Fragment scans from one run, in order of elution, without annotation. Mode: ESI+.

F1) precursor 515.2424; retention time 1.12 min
m/z 70.0136 | 13.1; 127.0486 | 13.3; 141.0662 | 10.8; 155.0472 | 23.8; 169.0668 | 10.4; 186.0950 | 24.9; 202.0547 | 10.6; 205.0551 | 9.2; 211.0816 | 6.3; 284.1049 | 4.0; 285.1079 | 16.6; 300.0480 | 4.3; 302.1183 | 100.0; 303.1194 | 20.7.

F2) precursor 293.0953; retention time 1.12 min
m/z 83.9959 | 19.0; 84.0317 | 5.7; 95.0143 | 6.5; 110.0294 | 14.8; 119.0084 | 17.6; 123.0050 | 16.6; 136.0387 | 100.0; 137.0428 | 11.2; 147.0089 | 11.5; 165.0226 | 31.2; 182.0514 | 13.0; 202.1068 | 5.2; 219.1360 | 11.6; 247.0863 | 7.2.

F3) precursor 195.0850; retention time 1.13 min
m/z 70.0131 | 31.3; 70.9068 | 7.1; 72.8865 | 9.6; 88.9216 | 7.9; 90.9013 | 14.8; 98.0151 | 100.0; 100.8993 | 8.1; 108.9150 | 10.3; 132.9200 | 35.0; 142.9176 | 18.4; 148.9375 | 8.6; 150.9348 | 73.5; 173.9559 | 9.1; 195.0860 | 39.5.

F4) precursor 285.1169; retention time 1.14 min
m/z 82.0043 | 8.2; 83.0119 | 8.3; 110.0292 | 100.0; 120.0405 | 37.2; 121.0442 | 4.8; 130.0271 | 4.0; 146.0255 | 4.5; 166.0290 | 10.6; 188.0418 | 4.6; 212.0937 | 33.1; 213.0960 | 4.5; 257.1182 | 11.1; 268.0901 | 5.6; 285.1161 | 28.4.

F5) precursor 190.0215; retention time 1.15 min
m/z 88.9920 | 5.1; 115.0130 | 4.4; 116.0086 | 21.0; 117.0144 | 3.5; 118.0247 | 6.0; 130.0275 | 2.8; 134.0223 | 3.3; 142.0292 | 2.9; 143.0370 | 6.7; 144.0091 | 21.2; 144.0428 | 2.7; 146.0254 | 2.1; 162.0225 | 100.0; 163.0259 | 9.9.

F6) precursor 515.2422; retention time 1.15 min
m/z 70.0127 | 10.3; 127.0486 | 11.8; 141.0660 | 7.7; 155.0486 | 25.5; 169.0666 | 9.7; 186.0951 | 30.0; 202.0548 | 7.2; 205.0563 | 11.7; 211.0815 | 11.3; 230.1144 | 5.6; 285.1076 | 16.5; 300.0482 | 5.9; 302.1180 | 100.0; 303.1198 | 20.1.

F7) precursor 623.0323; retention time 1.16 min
m/z 289.9270 | 4.2; 331.9391 | 6.2; 351.9465 | 5.4; 393.9599 | 14.5; 413.9674 | 9.5; 415.9616 | 10.0; 455.9809 | 11.5; 457.9767 | 4.9; 475.9869 | 14.6; 477.9838 | 28.3; 540.0027 | 75.8; 541.0040 | 7.7; 558.0139 | 25.4; 623.0317 | 100.0.

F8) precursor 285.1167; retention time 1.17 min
m/z 82.0037 | 6.9; 83.0120 | 7.5; 92.9988 | 5.2; 98.9308 | 4.6; 110.0293 | 100.0; 111.0321 | 7.0; 120.0404 | 41.8; 121.0450 | 4.5; 141.0661 | 4.6; 166.0295 | 10.4; 212.0925 | 32.3; 257.1182 | 9.6; 268.0909 | 6.2; 285.1163 | 28.2.

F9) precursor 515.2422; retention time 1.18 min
m/z 70.0135 | 12.1; 127.0481 | 9.5; 141.0663 | 8.3; 155.0480 | 21.2; 169.0658 | 9.6; 186.0950 | 27.9; 202.0553 | 8.5; 205.0542 | 11.4; 211.0822 | 7.4; 284.1065 | 3.7; 285.1077 | 15.4; 300.0463 | 4.4; 302.1184 | 100.0; 303.1196 | 16.4.

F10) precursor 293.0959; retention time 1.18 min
m/z 83.9968 | 15.8; 95.0155 | 7.5; 110.0293 | 13.4; 110.0540 | 6.2; 119.0083 | 15.1; 123.0045 | 16.8; 136.0386 | 100.0; 137.0435 | 10.0; 147.0084 | 13.5; 165.0223 | 29.6; 182.0504 | 8.0; 202.1085 | 11.3; 219.1353 | 13.9; 247.0866 | 7.8.

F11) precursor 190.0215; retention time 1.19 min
m/z 88.9917 | 9.0; 116.0092 | 24.1; 118.0251 | 5.6; 130.0277 | 2.7; 134.0227 | 3.2; 142.0276 | 2.1; 143.0368 | 5.7; 144.0088 | 20.0; 144.0430 | 2.2; 162.0226 | 100.0; 163.0261 | 7.1.

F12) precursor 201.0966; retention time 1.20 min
m/z 71.9935 | 10.7; 83.9961 | 12.3; 86.0491 | 28.2; 98.9307 | 100.0; 99.0108 | 28.1; 105.0272 | 43.2; 114.0510 | 12.6; 116.9449 | 62.1; 126.0534 | 10.6; 127.0476 | 15.2; 128.0679 | 19.8; 134.9597 | 42.5; 152.9737 | 17.3; 155.0476 | 47.2.

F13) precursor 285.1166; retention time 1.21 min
m/z 82.0040 | 7.1; 83.0116 | 6.7; 92.9990 | 5.0; 110.0292 | 100.0; 111.0329 | 4.9; 116.0301 | 3.4; 120.0410 | 34.2; 166.0290 | 8.6; 212.0924 | 35.2; 213.0958 | 4.7; 224.0954 | 3.7; 257.1195 | 13.0; 268.0887 | 6.3; 285.1163 | 33.2.

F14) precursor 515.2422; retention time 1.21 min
m/z 70.0138 | 9.1; 127.0481 | 9.9; 141.0663 | 10.1; 155.0479 | 23.7; 169.0663 | 9.2; 186.0950 | 27.1; 202.0546 | 5.7; 205.0558 | 10.8; 211.0837 | 10.2; 230.1147 | 4.6; 285.1047 | 12.4; 302.1185 | 100.0; 303.1188 | 17.8; 385.2093 | 5.8.

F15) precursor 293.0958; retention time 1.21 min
m/z 83.9955 | 20.3; 95.0154 | 10.8; 110.0291 | 17.6; 119.0096 | 12.4; 123.0042 | 19.5; 136.0390 | 100.0; 137.0412 | 7.1; 147.0080 | 10.6; 150.9346 | 9.6; 165.0229 | 31.4; 182.0516 | 16.3; 202.1075 | 15.6; 219.1368 | 29.2; 247.1349 | 8.4.

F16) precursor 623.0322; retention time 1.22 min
m/z 289.9232 | 5.8; 331.9378 | 7.3; 351.9481 | 7.3; 393.9607 | 15.7; 413.9679 | 10.9; 415.9629 | 11.7; 455.9808 | 17.4; 475.9889 | 17.3; 477.9845 | 34.4; 540.0025 | 85.9; 541.0029 | 8.8; 558.0142 | 27.2; 623.0316 | 100.0.

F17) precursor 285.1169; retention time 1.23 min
m/z 82.0039 | 9.3; 83.0122 | 8.6; 92.9994 | 5.0; 110.0291 | 100.0; 111.0319 | 6.9; 116.0287 | 3.5; 120.0405 | 35.6; 141.0659 | 3.2; 166.0287 | 8.0; 212.0925 | 32.5; 213.0956 | 4.4; 257.1190 | 9.9; 268.0883 | 6.1; 285.1167 | 27.9.

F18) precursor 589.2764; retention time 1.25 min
m/z 110.0290 | 28.5; 155.0595 | 19.6; 187.0791 | 86.2; 191.0530 | 28.3; 266.1051 | 24.3; 285.1035 | 18.2; 286.0851 | 30.4; 304.0963 | 19.8; 346.1400 | 100.0; 363.1655 | 53.2; 446.2074 | 30.6; 474.2035 | 60.8; 475.2063 | 22.3; 589.2732 | 54.8.

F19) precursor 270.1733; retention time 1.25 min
m/z 86.0483 | 7.8; 98.0149 | 29.9; 98.9307 | 7.8; 110.0288 | 9.7; 113.0652 | 11.7; 138.0909 | 15.2; 141.0667 | 15.7; 166.0908 | 12.1; 183.1201 | 80.6; 184.1224 | 8.1; 211.1190 | 100.0; 212.1222 | 12.1; 253.1461 | 8.5; 270.1748 | 10.7.

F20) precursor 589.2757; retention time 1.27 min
m/z 110.0292 | 28.8; 181.0680 | 17.9; 187.0792 | 92.1; 191.0532 | 32.3; 266.1036 | 31.6; 285.1021 | 22.3; 286.0862 | 34.8; 346.1380 | 100.0; 347.1404 | 19.5; 363.1669 | 63.4; 446.2070 | 44.5; 474.2037 | 79.7; 475.2085 | 20.5; 589.2723 | 70.9.

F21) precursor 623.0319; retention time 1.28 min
m/z 289.9237 | 4.1; 331.9386 | 6.7; 351.9493 | 5.3; 393.9603 | 13.6; 413.9673 | 9.7; 415.9651 | 10.1; 455.9813 | 13.1; 457.9752 | 5.3; 475.9880 | 16.4; 477.9836 | 29.1; 540.0027 | 74.4; 541.0088 | 8.6; 558.0147 | 30.3; 623.0317 | 100.0.

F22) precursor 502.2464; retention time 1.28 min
m/z 70.0136 | 6.9; 72.0299 | 5.1; 126.0164 | 7.4; 171.0462 | 8.2; 187.0789 | 100.0; 188.0812 | 11.3; 189.0589 | 9.7; 197.1004 | 4.2; 199.0455 | 17.2; 217.0569 | 16.0; 277.0339 | 8.6; 291.0489 | 4.0; 298.1225 | 8.4; 305.0877 | 5.3.

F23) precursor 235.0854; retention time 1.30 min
m/z 91.0079 | 7.5; 98.9313 | 13.3; 103.0112 | 10.7; 110.0288 | 9.9; 114.0014 | 7.4; 116.9453 | 7.5; 119.0313 | 5.9; 120.0410 | 100.0; 121.0441 | 8.0; 132.9202 | 9.5; 134.9595 | 5.3; 144.0455 | 7.2; 150.9349 | 11.6; 162.0588 | 6.9.

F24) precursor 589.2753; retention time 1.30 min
m/z 110.0292 | 37.4; 155.0598 | 24.3; 181.0670 | 24.0; 187.0793 | 88.6; 191.0529 | 41.5; 227.0797 | 23.4; 266.1042 | 39.3; 286.0869 | 39.9; 346.1390 | 100.0; 363.1660 | 77.7; 446.2078 | 46.7; 474.2047 | 82.5; 475.2068 | 24.0; 589.2720 | 67.6.

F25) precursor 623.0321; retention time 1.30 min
m/z 289.9263 | 4.5; 331.9401 | 6.1; 353.9416 | 5.5; 393.9604 | 16.3; 413.9680 | 11.2; 415.9637 | 10.6; 455.9801 | 13.7; 457.9754 | 4.5; 475.9896 | 18.1; 477.9847 | 32.3; 540.0031 | 84.2; 541.0053 | 9.5; 558.0148 | 27.3; 623.0322 | 100.0.

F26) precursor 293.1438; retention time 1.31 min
m/z 95.0154 | 28.9; 109.0215 | 12.7; 110.0292 | 21.0; 124.0481 | 18.0; 134.0342 | 28.0; 136.0423 | 34.8; 137.0706 | 36.4; 139.0862 | 38.6; 149.0483 | 13.6; 202.1072 | 14.2; 219.1360 | 100.0; 220.1393 | 13.6; 221.1520 | 21.8; 247.1338 | 23.3.

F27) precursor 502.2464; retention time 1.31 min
m/z 70.0131 | 5.4; 72.0287 | 4.7; 171.0460 | 8.0; 187.0793 | 100.0; 188.0823 | 10.8; 189.0592 | 10.3; 199.0433 | 10.1; 217.0577 | 12.5; 279.0477 | 8.1; 291.0462 | 11.6; 298.1238 | 6.5; 305.0855 | 5.2; 309.0602 | 7.0; 351.0728 | 4.9.

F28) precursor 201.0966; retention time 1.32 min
m/z 83.9965 | 7.8; 86.0494 | 7.8; 98.9309 | 100.0; 99.0109 | 15.0; 99.9327 | 4.4; 105.0262 | 16.9; 110.0311 | 4.5; 116.9449 | 59.9; 122.0559 | 4.5; 126.0523 | 4.2; 127.0488 | 15.7; 134.9598 | 30.8; 152.9720 | 16.1; 155.0473 | 34.3.

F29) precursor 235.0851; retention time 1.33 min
m/z 91.0082 | 8.7; 98.9304 | 10.6; 103.0107 | 12.0; 105.0276 | 6.7; 110.0292 | 7.0; 112.9931 | 5.2; 114.0009 | 5.9; 116.9458 | 6.0; 120.0407 | 100.0; 121.0431 | 8.6; 132.9205 | 8.5; 144.0455 | 9.8; 150.9343 | 8.9; 162.0595 | 6.8.

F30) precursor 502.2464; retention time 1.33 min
m/z 70.0140 | 8.6; 72.0291 | 3.7; 126.0166 | 4.0; 171.0444 | 6.7; 187.0791 | 100.0; 188.0825 | 8.4; 189.0573 | 7.4; 197.1002 | 4.2; 199.0442 | 13.1; 217.0569 | 14.2; 261.0338 | 4.6; 279.0489 | 6.7; 291.0473 | 9.0; 309.0607 | 5.1.

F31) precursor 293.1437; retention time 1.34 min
m/z 83.0116 | 19.0; 83.9964 | 13.9; 95.0152 | 28.8; 110.0291 | 14.8; 124.0477 | 18.2; 134.0344 | 28.9; 136.0438 | 34.0; 137.0710 | 38.0; 139.0867 | 39.0; 165.0234 | 11.8; 219.1359 | 100.0; 220.1393 | 19.0; 221.1534 | 12.4; 247.1338 | 28.6.

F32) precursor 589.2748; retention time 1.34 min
m/z 110.0294 | 34.2; 155.0598 | 19.4; 187.0788 | 38.7; 191.0527 | 37.5; 226.0947 | 21.5; 227.0803 | 20.5; 266.1052 | 36.0; 346.1372 | 100.0; 347.1421 | 22.7; 363.1666 | 68.6; 446.2075 | 39.0; 474.2043 | 80.8; 475.2051 | 21.8; 589.2733 | 57.2.

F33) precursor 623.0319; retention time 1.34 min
m/z 289.9250 | 5.0; 331.9384 | 7.5; 351.9468 | 6.1; 393.9598 | 13.7; 413.9673 | 9.9; 415.9635 | 8.8; 455.9808 | 14.1; 457.9754 | 5.1; 475.9888 | 18.0; 477.9837 | 27.9; 540.0025 | 80.4; 541.0064 | 9.3; 558.0149 | 27.2; 623.0322 | 100.0.

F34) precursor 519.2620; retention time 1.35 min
m/z 164.0746 | 23.6; 196.1058 | 27.0; 209.1029 | 55.6; 230.1152 | 100.0; 239.1155 | 25.9; 248.1285 | 28.1; 257.1286 | 31.2; 292.1490 | 58.7; 302.1192 | 26.9; 320.1458 | 83.3; 322.1615 | 28.4; 350.1577 | 31.2; 368.1731 | 23.8; 435.2159 | 52.3.

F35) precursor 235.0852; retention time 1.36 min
m/z 91.0086 | 13.1; 98.9309 | 16.2; 103.0106 | 13.9; 110.0280 | 8.9; 114.0011 | 9.6; 116.9454 | 8.0; 119.0323 | 9.3; 120.0408 | 100.0; 121.0442 | 9.2; 132.9210 | 11.2; 144.0449 | 12.8; 150.9341 | 14.4; 160.0440 | 7.5; 162.0602 | 8.4.

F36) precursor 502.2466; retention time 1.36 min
m/z 70.0135 | 6.8; 72.0290 | 4.9; 171.0456 | 7.1; 187.0787 | 100.0; 188.0814 | 8.3; 189.0584 | 8.2; 197.1018 | 5.0; 199.0430 | 12.4; 217.0575 | 15.1; 279.0463 | 4.5; 291.0478 | 7.0; 298.1234 | 6.9; 305.0857 | 4.2; 309.0600 | 4.5.

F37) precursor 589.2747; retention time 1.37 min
m/z 110.0286 | 28.1; 155.0585 | 19.8; 187.0794 | 18.4; 191.0544 | 26.7; 227.0788 | 18.7; 266.1051 | 24.1; 286.0862 | 18.2; 346.1378 | 100.0; 347.1399 | 18.8; 363.1642 | 54.0; 446.2070 | 37.3; 474.2040 | 67.5; 475.2070 | 18.2; 589.2739 | 52.8.

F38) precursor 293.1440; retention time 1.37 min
m/z 83.0126 | 19.0; 95.0154 | 25.0; 110.0294 | 21.3; 120.0394 | 14.9; 124.0493 | 18.6; 134.0329 | 25.8; 136.0406 | 35.9; 137.0705 | 39.3; 139.0868 | 31.5; 202.1077 | 21.6; 219.1353 | 100.0; 221.1519 | 16.6; 231.0475 | 11.6; 247.1331 | 25.4.

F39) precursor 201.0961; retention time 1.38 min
m/z 83.9961 | 3.3; 86.0499 | 6.6; 98.9307 | 100.0; 99.0102 | 3.6; 103.0134 | 3.1; 105.0266 | 17.2; 106.0314 | 4.4; 114.0028 | 3.3; 116.9449 | 60.9; 127.0474 | 6.5; 134.9590 | 35.8; 152.9738 | 18.8; 155.0493 | 10.8; 194.9666 | 2.9.

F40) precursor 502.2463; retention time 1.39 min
m/z 70.0133 | 8.0; 126.0167 | 4.5; 171.0450 | 6.6; 187.0789 | 100.0; 188.0827 | 9.5; 189.0585 | 11.3; 197.1004 | 9.7; 199.0439 | 13.9; 217.0573 | 12.8; 225.1001 | 11.0; 242.1272 | 7.1; 245.0680 | 5.1; 264.1119 | 9.7; 298.1221 | 6.9.

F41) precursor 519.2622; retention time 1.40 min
m/z 164.0754 | 33.9; 209.1013 | 60.0; 212.1024 | 34.9; 230.1150 | 100.0; 239.1169 | 33.4; 248.1259 | 35.2; 257.1271 | 31.8; 292.1478 | 68.3; 302.1192 | 35.3; 320.1466 | 83.3; 322.1595 | 42.1; 350.1597 | 34.7; 368.1721 | 39.2; 435.2170 | 63.9.

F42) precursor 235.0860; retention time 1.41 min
m/z 84.0338 | 13.4; 91.0087 | 17.2; 98.9303 | 52.1; 103.0100 | 25.9; 110.0298 | 25.3; 116.9449 | 33.1; 119.0323 | 28.6; 120.0403 | 100.0; 132.9208 | 41.3; 134.9592 | 28.7; 144.0451 | 16.5; 150.9347 | 45.6; 171.0246 | 12.9; 188.0531 | 20.3.

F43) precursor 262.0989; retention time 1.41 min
m/z 91.0077 | 87.5; 98.9310 | 64.6; 110.0287 | 10.3; 116.9449 | 38.0; 120.0398 | 20.4; 130.0267 | 48.4; 134.9594 | 22.0; 147.0565 | 24.9; 152.9735 | 11.2; 157.0421 | 19.5; 158.0285 | 16.9; 175.0560 | 100.0; 203.0549 | 47.8; 245.0704 | 22.4.

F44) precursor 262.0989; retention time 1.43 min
m/z 91.0076 | 81.9; 98.9310 | 49.2; 116.9447 | 34.5; 120.0405 | 15.9; 130.0267 | 38.5; 134.9597 | 21.6; 147.0577 | 23.3; 152.9712 | 10.9; 157.0434 | 19.1; 158.0269 | 16.4; 175.0562 | 100.0; 176.0597 | 8.9; 203.0553 | 43.8; 245.0709 | 12.8.

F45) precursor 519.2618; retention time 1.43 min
m/z 196.1054 | 24.4; 209.1015 | 53.6; 212.1028 | 23.7; 227.0798 | 30.7; 230.1148 | 94.0; 239.1158 | 36.6; 257.1286 | 31.9; 292.1484 | 67.5; 302.1169 | 25.5; 320.1455 | 100.0; 322.1606 | 27.3; 350.1569 | 31.4; 368.1708 | 26.2; 435.2177 | 55.1.

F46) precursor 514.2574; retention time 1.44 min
m/z 70.0128 | 20.5; 155.0482 | 20.7; 175.0890 | 16.3; 186.0947 | 30.0; 188.0634 | 31.8; 211.0814 | 24.5; 285.1045 | 39.0; 288.1839 | 20.1; 302.1185 | 100.0; 303.1218 | 12.6; 313.1039 | 15.2; 333.1295 | 30.0; 385.2084 | 31.7; 514.2585 | 79.1.

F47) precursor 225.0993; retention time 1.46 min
m/z 70.0132 | 17.1; 83.9969 | 100.0; 84.0320 | 11.3; 86.0485 | 50.0; 113.0649 | 10.8; 120.0391 | 10.8; 129.0289 | 14.5; 134.0594 | 86.8; 141.0664 | 9.7; 161.0759 | 11.0; 169.1041 | 12.4; 181.0042 | 11.4; 181.1024 | 9.4; 197.1019 | 33.2.

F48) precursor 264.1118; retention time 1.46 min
m/z 91.0080 | 100.0; 110.0297 | 6.7; 120.0394 | 12.0; 130.0268 | 40.6; 131.0305 | 9.1; 146.0255 | 6.8; 147.0567 | 21.7; 157.0426 | 23.7; 158.0265 | 21.1; 175.0564 | 95.8; 176.0594 | 16.6; 179.0603 | 8.1; 203.0553 | 34.3; 245.0708 | 16.7.

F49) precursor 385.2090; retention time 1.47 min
m/z 110.0293 | 24.6; 116.0291 | 13.0; 125.0310 | 15.1; 129.0630 | 15.3; 141.0669 | 36.0; 153.0317 | 33.0; 158.0584 | 25.8; 169.0646 | 45.1; 175.0876 | 15.6; 195.0490 | 53.8; 211.0815 | 85.4; 272.1142 | 15.6; 303.0721 | 20.6; 385.2108 | 100.0.

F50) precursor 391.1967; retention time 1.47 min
m/z 86.0494 | 7.4; 116.0303 | 9.4; 128.0686 | 8.4; 148.9890 | 10.1; 164.0746 | 11.2; 194.0892 | 5.9; 212.1011 | 13.2; 225.0986 | 6.7; 230.1150 | 100.0; 231.1179 | 10.3; 248.1267 | 6.7; 307.1490 | 25.0; 309.1662 | 7.7; 355.1754 | 19.2.

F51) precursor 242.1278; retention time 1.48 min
m/z 83.9965 | 100.0; 84.9984 | 4.8; 86.0488 | 88.6; 87.0520 | 3.9; 98.9311 | 4.2; 110.0283 | 3.2; 113.0657 | 8.4; 129.0274 | 13.9; 141.0660 | 15.8; 152.0728 | 6.7; 169.1026 | 16.6; 197.1011 | 80.4; 198.1036 | 6.6; 225.0984 | 6.6.

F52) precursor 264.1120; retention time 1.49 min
m/z 91.0081 | 100.0; 92.0111 | 8.7; 95.0154 | 10.4; 120.0406 | 18.2; 130.0270 | 43.0; 147.0562 | 26.5; 157.0423 | 12.0; 158.0289 | 9.1; 175.0555 | 86.2; 179.0629 | 8.5; 203.0548 | 36.3; 204.0586 | 8.1; 245.0701 | 16.7; 264.1131 | 12.8.

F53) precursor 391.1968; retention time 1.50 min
m/z 116.0306 | 8.2; 128.0696 | 8.7; 148.9886 | 6.0; 164.0753 | 11.6; 197.0987 | 5.3; 212.1022 | 22.9; 216.0985 | 13.2; 225.0982 | 7.8; 230.1153 | 100.0; 231.1164 | 9.7; 307.1494 | 23.3; 309.1678 | 17.4; 355.1732 | 23.7; 373.1876 | 8.9.

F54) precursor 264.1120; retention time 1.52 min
m/z 91.0079 | 98.4; 120.0403 | 21.5; 130.0269 | 48.0; 146.0257 | 8.2; 147.0567 | 20.7; 157.0427 | 25.7; 158.0266 | 28.4; 175.0560 | 100.0; 176.0584 | 14.5; 179.0622 | 11.1; 203.0556 | 44.2; 204.0543 | 10.4; 245.0701 | 10.0; 264.1093 | 10.5.

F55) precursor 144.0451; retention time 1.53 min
m/z 89.9994 | 8.2; 91.0079 | 35.5; 98.9592 | 6.6; 103.0124 | 8.2; 112.9878 | 9.0; 115.0133 | 79.6; 116.0202 | 18.3; 117.0188 | 37.2; 117.0272 | 42.3; 118.0254 | 6.8; 127.0155 | 13.1; 128.0097 | 7.2; 142.0298 | 16.0; 144.0450 | 100.0.

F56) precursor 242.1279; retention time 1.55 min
m/z 83.9963 | 100.0; 84.9987 | 5.2; 86.0490 | 90.9; 98.9319 | 5.5; 113.0661 | 8.1; 129.0276 | 9.2; 141.0296 | 5.2; 141.0661 | 15.7; 152.0725 | 10.0; 169.1028 | 18.3; 181.0674 | 4.5; 197.1009 | 82.4; 198.1028 | 6.8; 225.0996 | 11.3.

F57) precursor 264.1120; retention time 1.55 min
m/z 84.0335 | 6.5; 91.0078 | 100.0; 110.0290 | 7.4; 120.0419 | 18.3; 130.0274 | 54.0; 147.0572 | 16.4; 157.0428 | 23.5; 158.0270 | 17.5; 175.0563 | 71.9; 176.0588 | 14.3; 179.0630 | 9.7; 203.0546 | 48.8; 245.0716 | 14.9; 264.1160 | 7.8.

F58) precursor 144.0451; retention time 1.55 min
m/z 88.9933 | 6.8; 91.0080 | 32.5; 92.0126 | 5.4; 102.0045 | 5.0; 103.0106 | 14.5; 115.0137 | 77.2; 116.0191 | 17.8; 117.0182 | 40.0; 118.0274 | 4.3; 127.0171 | 8.9; 128.0154 | 9.8; 129.0156 | 5.5; 142.0289 | 22.2; 144.0452 | 100.0.

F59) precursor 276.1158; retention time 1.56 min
m/z 83.9966 | 14.1; 91.0077 | 2.7; 98.9305 | 3.9; 103.0107 | 3.8; 116.9446 | 3.3; 120.0408 | 100.0; 121.0445 | 8.4; 134.9594 | 2.1; 186.0626 | 11.0; 231.0892 | 15.1; 232.0934 | 2.9; 259.0891 | 2.6.

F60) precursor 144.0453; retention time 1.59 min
m/z 88.9915 | 7.0; 90.0001 | 5.4; 91.0078 | 30.5; 92.0112 | 5.9; 102.0014 | 5.7; 103.0108 | 12.0; 115.0143 | 69.9; 116.0190 | 18.5; 117.0180 | 53.5; 118.0201 | 12.6; 127.0168 | 5.1; 128.0147 | 15.6; 142.0288 | 9.8; 144.0450 | 100.0.

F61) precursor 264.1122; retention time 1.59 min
m/z 91.0079 | 80.3; 103.0101 | 5.8; 120.0413 | 24.1; 130.0279 | 38.6; 131.0304 | 5.9; 147.0572 | 21.7; 157.0431 | 22.8; 158.0266 | 22.4; 175.0564 | 100.0; 176.0590 | 9.7; 179.0623 | 6.1; 203.0545 | 39.6; 245.0696 | 12.6; 264.1149 | 6.7.

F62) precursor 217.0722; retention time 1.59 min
m/z 90.9012 | 2.4; 98.9308 | 24.4; 115.0141 | 2.5; 116.9460 | 14.5; 130.0258 | 6.4; 132.9212 | 14.4; 134.9594 | 10.2; 142.9181 | 2.6; 143.0369 | 11.3; 144.0453 | 100.0; 145.0491 | 12.2; 150.9347 | 17.3; 152.9718 | 5.0; 168.9484 | 2.4.

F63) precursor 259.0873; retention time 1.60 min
m/z 83.9976 | 20.3; 91.0077 | 43.9; 98.9308 | 88.1; 116.9458 | 53.8; 120.0410 | 100.0; 130.0268 | 22.4; 132.9217 | 16.1; 134.9604 | 34.1; 150.9352 | 27.7; 152.9729 | 20.0; 158.0269 | 11.3; 175.0560 | 35.3; 194.9905 | 10.2; 203.0552 | 14.5.

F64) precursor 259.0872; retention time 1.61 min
m/z 83.9961 | 15.4; 91.0076 | 26.1; 98.9307 | 66.7; 116.9450 | 41.5; 120.0401 | 100.0; 130.0271 | 15.2; 132.9212 | 13.5; 134.9590 | 23.3; 147.0565 | 8.3; 150.9353 | 15.3; 152.9736 | 15.1; 175.0557 | 23.1; 186.0618 | 9.3; 203.0536 | 15.6.

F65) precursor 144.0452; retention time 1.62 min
m/z 88.9904 | 12.6; 90.0031 | 7.1; 91.0078 | 26.1; 103.0105 | 18.2; 112.9887 | 8.0; 115.0132 | 85.4; 116.0161 | 20.6; 117.0189 | 54.3; 126.0045 | 8.8; 127.0162 | 7.4; 128.0119 | 10.0; 140.9799 | 8.0; 142.0305 | 12.9; 144.0454 | 100.0.

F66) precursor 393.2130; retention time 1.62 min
m/z 150.0571 | 47.6; 164.0750 | 13.8; 180.0706 | 12.6; 182.0884 | 14.6; 198.0857 | 26.2; 212.1004 | 17.7; 216.0984 | 80.3; 230.1157 | 100.0; 231.1168 | 12.4; 307.1495 | 23.6; 309.1648 | 80.4; 339.1775 | 12.9; 355.1757 | 20.5; 357.1896 | 18.7.

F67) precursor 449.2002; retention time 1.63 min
m/z 104.0097 | 95.6; 112.0348 | 13.5; 116.0299 | 97.8; 130.0481 | 77.7; 141.0297 | 40.7; 157.0642 | 52.4; 175.0771 | 83.1; 185.0630 | 100.0; 186.0675 | 13.7; 203.0758 | 72.6; 205.0752 | 21.9; 247.0906 | 48.5; 316.1165 | 15.5; 332.0778 | 12.8.

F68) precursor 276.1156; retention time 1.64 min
m/z 83.9965 | 14.0; 91.0073 | 2.1; 103.0104 | 4.7; 120.0408 | 100.0; 121.0440 | 8.0; 186.0624 | 9.7; 231.0896 | 13.0; 259.0887 | 2.4.

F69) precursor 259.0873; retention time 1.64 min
m/z 83.9964 | 13.3; 91.0073 | 24.5; 98.9306 | 68.2; 110.0294 | 10.1; 116.9451 | 56.6; 120.0410 | 100.0; 130.0272 | 14.3; 132.9192 | 11.0; 134.9603 | 22.4; 150.9353 | 28.9; 152.9725 | 20.2; 173.9534 | 14.4; 175.0548 | 23.0; 186.0634 | 11.5.

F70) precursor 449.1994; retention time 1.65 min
m/z 104.0092 | 90.5; 112.0321 | 14.0; 116.0295 | 76.3; 130.0483 | 75.0; 141.0305 | 28.3; 157.0630 | 34.0; 167.0497 | 10.1; 175.0780 | 60.2; 185.0630 | 100.0; 203.0775 | 54.6; 205.0745 | 15.9; 247.0905 | 32.5; 316.1184 | 17.9; 332.0767 | 12.2.

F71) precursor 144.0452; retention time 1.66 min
m/z 89.9987 | 7.8; 91.0081 | 26.1; 98.9591 | 8.8; 103.0109 | 7.6; 112.9871 | 11.8; 115.0130 | 51.6; 116.0203 | 8.2; 117.0193 | 32.3; 118.0264 | 11.7; 127.0202 | 7.3; 128.0134 | 7.7; 128.0234 | 9.1; 142.0294 | 24.3; 144.0450 | 100.0.

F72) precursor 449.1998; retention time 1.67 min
m/z 104.0098 | 74.5; 116.0296 | 81.4; 130.0480 | 77.6; 141.0294 | 34.2; 157.0633 | 50.8; 159.0431 | 13.5; 167.0504 | 16.8; 175.0772 | 67.5; 185.0632 | 100.0; 186.0649 | 13.7; 203.0755 | 51.8; 205.0740 | 18.2; 247.0897 | 35.8; 316.1151 | 18.5.

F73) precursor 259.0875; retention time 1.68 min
m/z 83.9961 | 17.5; 91.0080 | 16.8; 98.9307 | 98.4; 110.0292 | 10.5; 116.9453 | 45.0; 120.0413 | 100.0; 121.0432 | 9.6; 132.9204 | 17.6; 134.9584 | 39.2; 150.9345 | 18.4; 152.9722 | 18.4; 155.9409 | 13.0; 173.9540 | 12.3; 175.0547 | 19.0.

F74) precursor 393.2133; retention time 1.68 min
m/z 116.0296 | 15.1; 150.0564 | 47.8; 164.0746 | 15.3; 182.0878 | 13.5; 198.0856 | 26.4; 212.1036 | 20.5; 216.0975 | 73.9; 230.1154 | 100.0; 231.1187 | 12.7; 307.1498 | 27.2; 309.1648 | 64.6; 339.1776 | 14.9; 355.1738 | 18.5; 357.1894 | 19.7.

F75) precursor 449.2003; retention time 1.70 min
m/z 104.0096 | 76.7; 116.0296 | 73.5; 130.0485 | 60.2; 141.0294 | 39.1; 157.0635 | 49.5; 167.0495 | 18.5; 175.0772 | 59.9; 185.0632 | 100.0; 186.0647 | 11.8; 187.1152 | 14.8; 203.0762 | 53.9; 205.0721 | 13.1; 247.0897 | 35.6; 316.1165 | 13.5.

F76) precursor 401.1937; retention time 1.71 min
m/z 72.0295 | 24.9; 116.0299 | 48.6; 129.0637 | 8.2; 142.0146 | 7.8; 144.0453 | 15.6; 159.0435 | 100.0; 160.0466 | 8.9; 187.0427 | 61.3; 188.0457 | 6.3; 215.1146 | 6.1; 270.0928 | 7.9; 298.0891 | 19.0; 299.0920 | 6.8; 316.1012 | 33.9.

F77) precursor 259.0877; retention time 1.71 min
m/z 83.9956 | 12.2; 91.0092 | 26.5; 98.9311 | 100.0; 103.0105 | 9.5; 107.0072 | 11.4; 116.9459 | 64.0; 120.0399 | 56.0; 132.9207 | 22.9; 134.9589 | 37.9; 150.9355 | 30.1; 152.9743 | 25.9; 155.9408 | 9.9; 173.9539 | 13.6; 175.0584 | 11.6.

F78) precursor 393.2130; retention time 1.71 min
m/z 150.0573 | 39.7; 164.0735 | 10.1; 182.0880 | 10.9; 198.0854 | 20.3; 212.1036 | 15.4; 216.0985 | 47.9; 230.1153 | 100.0; 231.1204 | 12.5; 279.0472 | 10.2; 307.1481 | 22.8; 309.0602 | 9.8; 309.1658 | 42.8; 355.1728 | 21.9; 357.1902 | 13.3.

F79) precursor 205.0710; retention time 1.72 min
m/z 91.0077 | 31.0; 103.0110 | 42.1; 105.0251 | 6.2; 114.0013 | 21.4; 115.0122 | 5.1; 117.0176 | 5.5; 118.0239 | 5.2; 120.0411 | 100.0; 121.0443 | 6.0; 130.0254 | 13.0; 131.0108 | 13.6; 132.0433 | 23.6; 146.0246 | 4.6; 162.9860 | 4.8.

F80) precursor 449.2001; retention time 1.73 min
m/z 104.0096 | 67.4; 112.0347 | 13.7; 116.0296 | 84.3; 130.0482 | 74.1; 141.0297 | 41.9; 157.0636 | 46.3; 167.0496 | 13.8; 175.0771 | 63.1; 185.0631 | 100.0; 187.1146 | 14.2; 203.0755 | 49.7; 205.0731 | 13.7; 247.0889 | 27.9; 316.1167 | 16.1.

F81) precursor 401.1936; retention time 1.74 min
m/z 70.0128 | 6.3; 72.0297 | 21.8; 86.0489 | 7.6; 110.0286 | 8.1; 116.0300 | 51.6; 142.0128 | 9.6; 144.0461 | 7.9; 159.0432 | 100.0; 160.0449 | 7.3; 187.0426 | 50.9; 197.1028 | 6.2; 215.1146 | 15.1; 298.0926 | 11.0; 316.1023 | 26.0.

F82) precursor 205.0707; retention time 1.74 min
m/z 91.0081 | 24.0; 103.0107 | 40.0; 105.0269 | 6.8; 114.0012 | 19.8; 115.0136 | 4.3; 117.0171 | 6.4; 118.0255 | 5.9; 120.0405 | 100.0; 121.0445 | 6.4; 130.0280 | 14.7; 131.0107 | 10.8; 132.0428 | 25.4; 162.9859 | 3.9; 181.0020 | 3.7.

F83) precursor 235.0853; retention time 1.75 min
m/z 91.0074 | 9.9; 98.9313 | 30.9; 103.0114 | 9.7; 105.0274 | 8.2; 110.0286 | 13.7; 114.0014 | 16.2; 116.9454 | 19.3; 120.0408 | 100.0; 121.0429 | 11.0; 132.9211 | 21.4; 134.9591 | 12.1; 144.0458 | 13.1; 150.9349 | 31.1; 162.0588 | 13.1.

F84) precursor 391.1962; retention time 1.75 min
m/z 116.0296 | 10.0; 148.9884 | 10.7; 150.0568 | 25.9; 164.0752 | 14.8; 180.0724 | 9.1; 198.0832 | 14.0; 212.1026 | 21.9; 216.0983 | 45.7; 230.1150 | 100.0; 231.1195 | 8.8; 279.0468 | 10.5; 307.1495 | 25.6; 309.1639 | 37.7; 355.1742 | 21.7.

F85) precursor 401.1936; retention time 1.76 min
m/z 72.0301 | 21.3; 116.0298 | 50.3; 141.0278 | 4.6; 142.0146 | 5.8; 144.0452 | 4.2; 159.0436 | 100.0; 160.0478 | 7.2; 187.0422 | 54.1; 188.0440 | 4.9; 215.1135 | 11.9; 241.0949 | 9.1; 277.0089 | 3.9; 298.0929 | 8.6; 316.1021 | 18.2.

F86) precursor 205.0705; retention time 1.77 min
m/z 91.0079 | 33.7; 103.0106 | 30.9; 105.0271 | 8.7; 114.0005 | 24.9; 115.0125 | 6.1; 118.0225 | 6.3; 120.0406 | 100.0; 121.0446 | 7.7; 130.0263 | 11.4; 131.0121 | 15.7; 132.0427 | 24.7; 146.0252 | 6.1; 162.9869 | 5.5; 181.0001 | 6.1.

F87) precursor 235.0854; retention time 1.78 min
m/z 91.0082 | 16.2; 98.9307 | 56.6; 103.0104 | 13.0; 108.0129 | 25.3; 110.0282 | 20.8; 116.9455 | 36.8; 120.0410 | 100.0; 132.9206 | 33.3; 134.9590 | 24.5; 144.0456 | 16.3; 148.9396 | 11.8; 150.9337 | 58.3; 152.9730 | 11.3; 194.9733 | 10.5.

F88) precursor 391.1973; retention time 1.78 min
m/z 86.0494 | 7.7; 116.0295 | 10.6; 148.9886 | 12.9; 150.0559 | 14.4; 164.0755 | 12.6; 198.0832 | 10.2; 212.1009 | 23.0; 216.0977 | 38.6; 230.1154 | 100.0; 231.1182 | 9.4; 307.1498 | 27.3; 309.1651 | 27.3; 355.1745 | 30.8; 357.1871 | 9.1.

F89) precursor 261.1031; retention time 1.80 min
m/z 70.0132 | 10.6; 91.0078 | 15.0; 98.9310 | 30.9; 107.0066 | 100.0; 113.0290 | 18.6; 116.9454 | 21.1; 119.0086 | 9.1; 120.0408 | 7.9; 134.9594 | 13.9; 136.0387 | 60.2; 147.0098 | 10.5; 154.0394 | 35.1; 155.0476 | 35.5; 261.1037 | 10.3.

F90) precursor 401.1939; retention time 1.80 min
m/z 70.0132 | 5.7; 72.0296 | 23.6; 116.0294 | 44.1; 129.0643 | 6.2; 142.0137 | 6.3; 159.0436 | 100.0; 160.0461 | 7.7; 187.0429 | 52.7; 188.0471 | 5.5; 197.1005 | 3.7; 215.1140 | 10.2; 241.0966 | 5.1; 298.0923 | 5.4; 316.1027 | 7.8.

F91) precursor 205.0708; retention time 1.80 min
m/z 91.0072 | 43.8; 103.0107 | 36.1; 105.0261 | 34.2; 114.0004 | 15.6; 117.0184 | 11.9; 120.0409 | 100.0; 120.9685 | 8.3; 121.0437 | 7.1; 130.0249 | 9.6; 131.0130 | 12.8; 132.0435 | 24.7; 136.9929 | 6.5; 146.0258 | 10.3; 181.0000 | 14.5.

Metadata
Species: Photobacterium galatheae
MS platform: impact HD
Setting: growth temperature 28 C
Medium: DSMZ medium 535
Strain: DSM 100496
Extract: methanol
Dataset: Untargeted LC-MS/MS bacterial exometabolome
